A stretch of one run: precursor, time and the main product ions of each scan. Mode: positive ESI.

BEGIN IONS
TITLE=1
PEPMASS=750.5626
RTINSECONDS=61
693.348 4
709.381 100
710.384 40
711.381 44
712.383 22
713.387 4
END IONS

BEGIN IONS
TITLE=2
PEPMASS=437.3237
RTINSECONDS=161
115.963 59
125.941 78
169.054 62
173.101 70
193.087 70
231.126 57
239.083 100
252.119 55
253.144 64
255.028 59
264.743 72
267.120 64
267.154 61
275.905 62
276.867 59
277.146 57
293.072 59
307.121 61
316.130 65
335.158 69
345.199 58
354.900 65
356.987 62
379.109 61
383.208 57
406.216 73
419.138 64
423.128 68
END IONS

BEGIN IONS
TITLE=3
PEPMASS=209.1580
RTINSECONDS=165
116.985 39
121.068 41
121.101 61
131.091 40
133.124 50
134.122 52
138.096 43
140.032 40
143.026 50
148.028 50
149.093 71
151.077 71
152.081 39
153.141 44
154.179 44
157.103 56
164.070 45
165.093 79
167.109 65
171.088 48
184.006 43
190.083 65
191.100 100
192.106 45
193.089 44
193.126 56
207.102 64
207.141 45
END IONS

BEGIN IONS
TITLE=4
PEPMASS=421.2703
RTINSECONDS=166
145.091 41
148.084 42
155.057 43
167.114 40
185.130 44
205.028 45
223.097 73
224.100 69
225.108 40
237.151 43
241.064 40
243.130 41
258.103 45
269.105 42
281.122 44
291.096 46
309.111 42
314.137 41
326.149 40
327.163 46
336.106 52
354.024 45
387.186 46
403.111 80
403.167 49
403.209 61
419.167 100
419.202 60
END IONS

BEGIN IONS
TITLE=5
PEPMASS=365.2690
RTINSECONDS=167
65.967 21
113.058 27
123.044 25
123.119 21
130.124 25
145.102 22
161.096 38
165.024 21
172.072 35
181.086 24
193.121 24
195.098 33
197.111 33
198.118 22
233.126 26
234.081 21
239.085 25
241.073 26
278.053 25
279.155 21
287.083 21
329.124 21
335.077 24
345.173 36
345.211 23
363.138 52
363.178 100
363.214 58
END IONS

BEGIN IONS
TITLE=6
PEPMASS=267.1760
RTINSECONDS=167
95.089 25
105.068 31
123.086 26
125.936 37
129.071 25
131.088 33
133.071 23
134.100 24
138.090 28
149.095 34
159.113 37
160.040 23
161.101 23
173.097 31
179.073 22
186.100 25
191.069 23
197.127 36
201.055 23
211.138 25
213.131 24
231.139 24
249.147 54
251.092 28
251.127 36
265.063 31
265.102 29
265.140 100
END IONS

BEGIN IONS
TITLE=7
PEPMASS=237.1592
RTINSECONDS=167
100.110 34
105.069 53
109.114 23
111.080 19
115.075 20
123.039 22
130.067 19
134.096 100
135.057 21
148.122 20
148.976 22
155.036 19
161.098 19
163.031 20
163.074 38
164.082 20
173.098 22
175.117 20
178.068 21
183.086 20
186.054 23
189.054 22
197.088 27
207.086 23
219.101 44
227.054 19
235.126 20
237.163 62
END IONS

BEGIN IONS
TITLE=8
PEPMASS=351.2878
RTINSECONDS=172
111.078 16
123.076 22
135.082 22
148.112 17
151.096 13
155.072 15
191.106 13
195.094 21
197.099 16
207.099 23
217.079 17
230.079 15
231.076 17
233.114 27
235.173 20
249.110 18
265.140 14
289.172 14
295.077 17
305.159 15
315.195 16
317.144 14
331.188 18
333.138 14
333.166 20
333.210 28
349.161 48
349.195 100
END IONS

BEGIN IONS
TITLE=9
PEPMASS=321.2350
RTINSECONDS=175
105.069 90
106.072 56
121.070 66
125.060 66
127.073 56
137.062 65
173.095 69
181.123 54
193.123 54
207.139 56
227.107 63
247.135 98
248.133 54
249.187 59
277.980 54
285.147 58
287.163 69
290.996 61
303.157 95
304.159 56
305.174 86
306.024 55
306.175 55
307.193 52
319.042 100
319.105 65
319.150 78
319.190 67
END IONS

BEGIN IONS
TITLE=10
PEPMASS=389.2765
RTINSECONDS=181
95.090 17
105.069 36
155.084 24
156.057 18
161.098 18
163.117 18
165.057 18
173.055 17
177.094 18
199.099 17
243.106 17
273.180 22
283.168 24
295.176 24
300.219 17
309.164 22
329.178 22
336.228 18
345.174 23
351.245 18
355.040 22
355.159 27
365.083 17
371.181 28
373.207 43
387.122 18
387.177 100
387.273 28
END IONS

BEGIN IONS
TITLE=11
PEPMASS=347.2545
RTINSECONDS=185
105.070 54
107.085 40
127.114 33
131.084 39
136.072 33
151.075 42
161.090 45
169.099 34
189.167 45
195.135 35
196.143 45
205.082 45
213.149 37
214.164 34
233.191 40
239.173 38
262.157 44
263.181 30
275.194 49
291.165 36
293.211 39
295.218 41
311.167 43
330.217 39
333.214 31
345.170 100
345.205 59
345.245 31
END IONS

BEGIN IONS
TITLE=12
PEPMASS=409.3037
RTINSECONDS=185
125.099 17
135.117 21
137.062 20
137.096 16
149.064 17
164.083 20
177.054 23
178.080 16
179.145 29
191.104 18
194.092 30
203.152 19
209.116 29
231.133 28
261.193 19
265.144 17
279.236 17
308.182 18
329.177 17
347.160 18
361.266 21
370.293 17
378.667 18
385.188 21
391.207 21
407.159 23
407.202 100
407.275 22
END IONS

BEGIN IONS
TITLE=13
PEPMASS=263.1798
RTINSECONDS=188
101.057 24
103.050 28
105.069 35
107.085 22
109.099 43
119.088 22
135.117 26
136.055 24
137.095 22
143.102 23
145.102 23
155.111 26
158.952 24
161.059 30
163.123 28
175.077 43
179.107 36
188.085 25
189.164 43
197.063 23
197.200 25
199.032 24
201.086 34
223.941 23
227.279 26
261.111 47
261.128 100
261.219 34
END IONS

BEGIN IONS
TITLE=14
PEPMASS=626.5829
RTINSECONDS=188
128.060 33
166.097 34
169.087 35
181.049 40
192.040 34
193.081 38
215.112 39
224.122 37
226.084 34
247.098 34
251.051 34
251.082 38
253.070 35
268.104 36
307.112 49
315.083 39
325.202 44
341.196 35
352.207 50
365.189 48
369.225 36
381.187 35
400.257 36
409.256 38
528.181 37
590.422 46
608.434 100
611.350 38
END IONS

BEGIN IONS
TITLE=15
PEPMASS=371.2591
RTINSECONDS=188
105.069 53
121.063 46
145.101 55
209.119 90
218.114 50
221.154 40
231.138 45
233.114 41
239.166 83
243.170 49
249.153 38
256.186 37
263.164 40
273.105 38
279.172 43
281.133 65
287.163 48
293.211 41
299.198 47
305.176 56
317.208 100
323.182 65
333.201 43
335.221 50
351.225 62
353.224 61
369.219 48
369.257 44
END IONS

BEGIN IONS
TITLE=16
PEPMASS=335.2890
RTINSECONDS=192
91.069 25
101.060 19
119.085 31
125.063 17
127.058 17
133.105 19
151.075 29
185.069 17
186.052 18
191.103 17
201.092 27
209.116 22
218.126 17
235.169 35
251.196 17
257.116 24
261.186 17
282.312 18
285.148 19
289.182 26
289.214 31
295.122 20
301.110 19
307.713 20
317.210 60
319.147 17
333.166 65
333.203 100
END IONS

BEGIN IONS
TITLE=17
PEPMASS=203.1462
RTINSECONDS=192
103.076 66
105.066 48
107.049 52
117.071 64
122.097 49
123.121 48
129.065 84
134.978 52
139.072 48
140.116 51
141.065 62
147.113 58
152.061 48
156.065 52
161.093 62
162.082 100
162.927 55
165.137 62
166.020 49
168.075 64
173.077 53
180.089 64
181.051 53
181.102 60
183.131 53
183.965 51
186.073 62
189.046 62
END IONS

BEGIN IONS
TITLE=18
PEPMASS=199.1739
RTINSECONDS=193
95.084 20
105.068 7
119.083 8
123.119 9
124.991 7
125.095 11
130.131 9
135.114 16
137.097 9
137.130 12
144.077 10
148.954 8
153.097 8
162.138 8
163.112 19
163.133 9
165.088 8
170.121 9
174.068 10
179.187 8
181.123 100
182.127 22
183.133 13
184.986 7
188.073 11
191.977 7
197.024 7
197.120 7
END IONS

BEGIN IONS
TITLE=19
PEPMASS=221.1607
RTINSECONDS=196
95.086 10
107.085 15
121.065 11
121.101 17
125.060 12
134.106 11
135.120 10
137.094 15
147.119 16
149.107 11
155.070 10
157.066 12
159.119 13
162.973 19
163.111 27
165.098 12
168.077 11
172.062 13
181.073 11
181.122 43
184.095 12
189.128 11
189.169 11
197.060 10
203.104 100
207.024 18
211.167 14
219.138 17
END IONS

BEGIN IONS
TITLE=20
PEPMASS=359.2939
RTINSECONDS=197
107.083 5
135.075 6
135.115 7
135.893 4
137.059 7
155.102 5
161.060 6
163.110 8
167.047 4
177.871 5
181.122 100
182.124 8
193.086 4
209.150 4
219.191 6
271.166 6
279.111 5
281.152 4
285.121 5
290.154 4
307.198 4
323.194 5
327.180 5
331.220 4
332.162 4
357.134 12
357.163 7
357.200 8
END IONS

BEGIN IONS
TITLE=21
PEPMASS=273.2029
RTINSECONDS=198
91.057 83
105.069 76
125.098 72
136.083 68
137.057 76
143.088 86
145.104 75
159.114 68
161.134 72
173.056 76
174.081 93
203.097 71
209.112 82
215.137 100
221.079 72
225.225 68
230.106 75
235.135 74
242.084 69
245.128 79
253.171 76
254.131 85
255.121 75
261.119 76
263.119 76
271.111 90
271.133 75
271.189 81
END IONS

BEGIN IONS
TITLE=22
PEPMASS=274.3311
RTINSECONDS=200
60.043 52
105.070 79
110.084 48
122.102 48
132.097 48
133.100 51
135.119 100
137.060 52
147.114 48
148.121 51
154.075 50
158.052 48
165.041 48
178.075 46
185.140 50
191.147 48
191.194 50
203.148 48
209.087 48
211.140 48
215.086 57
220.186 53
237.061 58
237.184 55
241.193 47
248.074 56
254.242 47
257.191 47
END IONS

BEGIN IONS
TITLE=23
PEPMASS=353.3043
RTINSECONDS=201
107.082 19
133.075 14
137.094 13
139.112 14
145.098 20
155.104 12
161.139 13
175.148 13
187.160 13
199.130 18
264.167 24
273.153 16
275.124 14
289.177 50
291.119 18
291.197 16
299.196 13
305.178 28
305.208 13
315.196 15
317.209 34
319.149 15
319.229 16
333.211 22
335.224 24
336.232 13
351.173 38
351.212 100
END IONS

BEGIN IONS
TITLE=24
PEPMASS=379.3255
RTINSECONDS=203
99.042 11
119.022 12
125.941 11
131.092 11
137.057 11
149.102 13
151.079 12
161.058 13
162.069 12
163.109 13
179.224 11
181.051 12
185.129 12
203.105 18
207.126 12
225.150 12
234.124 19
252.171 13
259.170 54
261.149 16
273.028 11
277.169 11
316.103 12
329.129 16
330.126 12
361.650 14
377.190 29
377.230 100
END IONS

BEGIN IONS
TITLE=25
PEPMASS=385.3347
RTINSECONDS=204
58.904 59
104.062 53
109.101 53
153.094 49
159.026 49
159.112 75
160.112 53
179.104 58
191.166 52
201.170 50
203.102 78
223.129 51
231.070 50
261.148 51
265.177 64
279.058 53
305.132 100
307.133 64
307.188 70
319.139 49
331.154 70
339.173 51
349.202 69
355.137 50
370.306 69
383.122 49
383.157 68
383.206 75
END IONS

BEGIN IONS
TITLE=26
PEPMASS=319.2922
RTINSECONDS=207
114.067 52
119.083 58
123.078 47
132.053 45
138.104 44
143.092 52
145.120 50
151.113 44
157.096 76
159.043 46
171.116 44
172.117 45
180.074 46
184.075 44
209.149 84
213.000 47
218.018 47
233.157 49
241.162 51
265.197 64
275.198 59
279.127 63
301.184 62
301.213 66
302.210 47
317.133 72
317.165 61
317.211 100
END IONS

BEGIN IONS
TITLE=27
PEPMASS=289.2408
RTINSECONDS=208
109.069 60
116.107 50
121.021 55
124.080 51
128.064 67
163.114 49
174.069 64
189.102 51
200.042 68
203.144 58
205.128 55
208.172 55
211.165 49
217.140 94
224.210 51
227.127 89
227.196 49
229.150 56
240.100 54
245.117 57
250.048 55
251.200 72
253.198 52
265.275 53
269.175 52
271.245 52
273.219 100
287.144 59
END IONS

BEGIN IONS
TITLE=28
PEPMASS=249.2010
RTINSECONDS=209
113.028 33
121.101 33
137.058 100
139.112 27
141.073 28
146.937 29
147.118 40
151.015 32
159.079 43
161.138 24
167.110 27
170.074 29
175.145 37
176.076 24
177.127 25
179.071 25
182.072 26
188.119 25
189.103 27
199.008 25
201.090 29
207.136 41
216.150 25
226.115 26
231.085 27
233.148 52
247.130 60
247.170 29
END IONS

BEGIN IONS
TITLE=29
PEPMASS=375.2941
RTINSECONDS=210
124.058 18
135.116 14
145.065 13
151.035 13
181.101 14
181.125 17
185.086 14
198.125 13
199.087 14
199.111 16
231.136 29
257.184 14
265.159 16
269.192 16
275.198 19
280.168 14
291.198 22
297.165 20
301.043 14
313.152 14
314.227 16
315.201 26
324.198 14
329.176 14
354.170 13
359.225 19
373.199 100
373.317 15
END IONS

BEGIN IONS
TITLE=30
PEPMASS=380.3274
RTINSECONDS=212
123.028 32
145.156 38
188.098 35
189.080 32
197.085 38
203.100 34
207.137 32
209.100 33
211.065 45
223.130 43
228.068 40
228.116 33
263.122 33
269.205 33
271.226 33
279.204 38
287.133 33
287.173 39
289.119 33
320.220 33
333.181 62
334.122 41
334.202 35
345.167 50
361.239 59
363.158 38
378.192 46
378.229 100
END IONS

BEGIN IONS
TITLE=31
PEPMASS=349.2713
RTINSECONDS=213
100.046 8
105.031 8
113.065 8
133.063 10
139.006 8
161.091 8
167.075 9
186.106 8
189.085 11
203.119 8
223.141 8
235.129 16
236.134 12
249.183 9
251.196 9
289.142 21
299.199 11
303.154 20
305.176 15
309.152 8
311.200 11
317.212 8
331.158 18
331.188 22
333.199 8
347.029 12
347.183 100
347.245 19
END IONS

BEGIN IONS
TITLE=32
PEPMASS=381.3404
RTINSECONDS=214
121.065 8
122.098 8
143.006 7
149.138 7
161.038 8
165.126 8
205.067 9
209.119 10
211.139 8
223.126 18
241.166 11
286.160 9
303.157 13
304.151 8
307.115 11
307.153 14
311.862 8
313.118 8
313.216 9
325.157 9
327.187 8
337.163 12
362.150 8
362.276 11
365.227 11
366.316 9
379.163 10
379.248 100
END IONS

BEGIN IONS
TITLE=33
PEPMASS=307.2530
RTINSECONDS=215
95.087 33
105.069 34
109.066 25
123.119 40
130.087 25
130.990 31
135.117 28
139.107 25
157.100 25
165.134 24
179.064 26
180.118 28
182.016 25
191.108 25
213.163 27
225.216 44
226.220 35
235.208 41
251.165 32
253.215 100
270.212 27
271.225 46
289.179 53
290.201 36
291.194 96
299.208 31
300.202 33
305.171 79
END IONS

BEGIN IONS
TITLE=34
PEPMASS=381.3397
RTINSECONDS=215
107.092 14
123.046 19
127.116 12
139.044 13
149.102 13
151.084 14
163.077 12
165.088 13
173.133 14
181.072 12
185.105 13
220.189 11
223.133 31
225.091 18
226.101 12
235.135 11
237.138 17
247.091 12
253.098 11
260.107 11
261.137 11
265.156 12
320.278 11
326.161 11
365.205 12
379.170 24
379.202 24
379.243 100
END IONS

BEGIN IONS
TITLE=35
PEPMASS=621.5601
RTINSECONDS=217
311.218 9
312.221 3
315.190 41
316.194 7
331.187 8
333.202 100
334.206 21
335.218 13
336.222 4
337.235 14
END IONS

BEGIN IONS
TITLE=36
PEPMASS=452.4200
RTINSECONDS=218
155.088 8
161.133 6
163.149 6
164.099 7
207.213 8
217.195 6
225.220 15
226.218 8
235.205 14
239.097 7
253.218 24
254.222 7
271.224 13
290.199 20
290.701 9
299.204 59
299.708 37
300.210 13
301.703 7
308.210 100
308.710 40
309.174 70
310.175 16
327.183 70
328.194 9
345.194 26
346.202 8
363.204 8
END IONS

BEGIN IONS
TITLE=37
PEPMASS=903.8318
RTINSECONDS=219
309.173 18
310.171 3
315.190 4
327.183 24
328.188 4
333.200 6
345.195 15
346.197 4
363.207 6
561.384 6
562.389 4
579.391 36
580.394 21
597.402 41
598.407 15
615.414 100
616.416 33
617.419 7
621.429 8
END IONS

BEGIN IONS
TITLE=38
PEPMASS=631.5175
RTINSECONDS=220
118.091 13
199.127 13
225.219 13
247.148 12
253.220 17
297.146 20
311.219 100
312.223 15
323.125 24
325.144 42
325.228 12
327.190 16
331.201 20
334.731 13
335.224 13
341.142 22
341.711 19
342.150 13
343.158 41
343.186 20
343.227 35
345.128 14
345.169 52
346.167 16
347.182 57
363.210 15
599.355 15
613.375 28
END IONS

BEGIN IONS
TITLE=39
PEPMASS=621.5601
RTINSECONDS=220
311.219 7
315.191 36
316.193 7
331.187 10
333.201 100
334.205 24
335.216 17
337.235 15
END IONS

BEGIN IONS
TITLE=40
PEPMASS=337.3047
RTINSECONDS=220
109.100 8
121.062 8
139.049 8
155.083 8
169.018 8
171.135 8
175.146 8
181.067 9
229.124 8
261.133 8
261.216 8
275.072 8
275.199 8
277.145 10
290.199 9
290.702 8
293.157 8
299.209 14
299.702 9
305.209 8
308.215 8
308.716 9
317.202 13
318.194 9
326.709 8
327.183 11
334.789 8
335.219 100
END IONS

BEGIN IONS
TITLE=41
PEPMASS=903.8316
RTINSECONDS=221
309.173 21
315.192 3
327.184 29
328.186 4
331.205 3
333.199 10
345.193 19
363.206 5
561.380 9
579.393 34
580.396 13
581.395 3
597.403 37
598.405 15
599.409 3
601.417 4
615.414 100
616.416 33
617.419 5
621.431 5
END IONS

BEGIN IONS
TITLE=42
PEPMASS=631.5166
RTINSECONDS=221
195.102 16
205.099 23
225.221 27
253.218 20
267.186 23
307.139 17
311.216 100
312.218 16
325.146 34
327.187 16
340.202 21
341.228 27
342.140 17
342.223 22
343.152 26
343.228 21
345.167 43
346.175 17
347.183 27
348.201 18
564.347 17
578.364 16
594.351 17
595.362 17
596.367 16
599.365 16
613.381 38
617.307 15
END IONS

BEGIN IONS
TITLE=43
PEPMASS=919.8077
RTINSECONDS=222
307.134 16
308.140 11
315.188 11
316.173 10
324.144 13
325.145 38
343.156 26
345.157 11
361.167 12
374.172 16
481.226 12
577.357 47
578.356 20
595.365 31
596.366 12
601.374 23
612.360 23
613.372 36
614.378 17
628.389 10
630.378 44
631.387 100
632.388 59
633.388 54
634.387 13
635.382 17
637.399 19
789.981 16
END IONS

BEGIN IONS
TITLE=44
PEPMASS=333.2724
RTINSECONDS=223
94.072 4
107.088 4
110.107 4
111.079 5
119.084 8
123.079 7
147.083 4
147.117 4
152.074 4
161.134 4
169.100 4
173.143 4
175.117 4
185.126 4
189.127 4
195.140 7
217.130 7
223.103 4
233.117 5
241.210 4
244.179 4
275.156 5
298.179 4
301.198 5
314.179 4
315.191 27
318.236 5
331.188 100
END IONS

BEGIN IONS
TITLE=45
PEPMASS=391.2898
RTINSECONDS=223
145.106 7
149.021 11
151.068 9
153.054 9
193.092 6
197.100 8
199.065 7
225.092 7
233.157 7
258.010 8
275.198 7
283.153 8
285.102 7
293.225 9
311.219 100
312.221 16
313.252 7
315.259 8
327.193 7
344.162 11
345.164 9
345.190 14
346.174 7
372.159 6
372.220 6
386.176 7
389.190 19
389.229 7
END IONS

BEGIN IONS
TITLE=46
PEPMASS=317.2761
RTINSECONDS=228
109.101 7
119.090 5
128.058 5
131.086 6
142.045 6
145.060 5
147.114 8
158.113 5
164.123 6
169.103 6
171.117 5
189.022 6
201.103 6
209.053 5
231.147 5
233.147 8
239.161 100
240.165 10
257.150 5
261.217 8
269.178 5
271.211 5
273.144 5
279.231 13
302.220 8
303.231 6
315.196 14
315.222 10
END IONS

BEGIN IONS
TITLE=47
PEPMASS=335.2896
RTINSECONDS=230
121.104 5
133.102 5
139.074 5
147.114 8
151.120 5
173.129 5
183.027 5
189.130 5
193.037 6
201.132 5
207.130 5
229.160 6
245.100 5
247.167 8
251.165 10
255.186 5
269.101 5
271.171 7
276.995 6
291.193 6
299.201 6
301.217 10
315.196 7
317.214 6
318.240 7
321.252 5
328.099 5
333.205 100
END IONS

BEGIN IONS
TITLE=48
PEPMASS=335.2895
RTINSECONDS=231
95.049 10
95.092 12
109.100 15
121.098 18
123.125 10
125.096 12
149.129 11
159.083 17
163.107 14
171.065 11
171.122 11
176.116 13
198.039 10
201.159 17
231.145 12
235.131 16
245.134 11
255.166 11
257.110 11
261.141 10
273.182 11
275.206 17
278.189 14
279.245 11
289.177 11
297.187 14
319.228 17
333.204 100
END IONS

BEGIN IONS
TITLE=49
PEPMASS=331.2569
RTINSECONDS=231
93.068 16
95.085 18
105.072 20
107.043 17
109.028 18
120.917 16
137.132 26
161.129 16
169.067 19
179.083 17
181.075 20
197.133 26
199.135 16
225.221 24
228.950 16
235.125 19
235.160 20
249.097 17
250.097 20
252.213 19
253.217 26
275.202 100
276.202 16
295.242 18
313.177 22
315.190 29
329.170 30
329.200 23
END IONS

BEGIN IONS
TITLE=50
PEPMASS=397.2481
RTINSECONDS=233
121.067 59
135.112 59
148.103 52
150.139 59
150.959 62
162.052 53
166.094 55
170.994 54
172.047 56
217.094 56
223.125 57
225.154 66
252.153 54
275.159 65
279.159 70
281.150 59
298.196 54
319.223 58
333.205 100
337.189 53
340.210 54
346.133 54
349.201 54
367.197 54
368.143 53
379.297 68
395.403 52
397.245 67
END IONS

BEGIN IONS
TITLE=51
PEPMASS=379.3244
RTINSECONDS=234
115.062 12
121.100 17
122.108 14
135.082 12
147.119 13
161.131 16
163.113 14
171.096 16
177.137 12
179.139 17
215.040 12
222.116 13
227.141 12
229.239 12
255.177 12
255.761 13
275.200 15
290.132 12
315.263 14
317.173 13
333.197 14
341.165 16
351.174 14
361.197 12
370.430 12
377.153 16
377.188 31
377.231 100
END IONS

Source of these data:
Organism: Cyanobacteria
MS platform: maXis
Preparation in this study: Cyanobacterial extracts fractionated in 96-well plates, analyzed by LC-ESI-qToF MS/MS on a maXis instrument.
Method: LC-ESI-qToF MS/MS, maXis
Data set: Cyanobacteria
Accession: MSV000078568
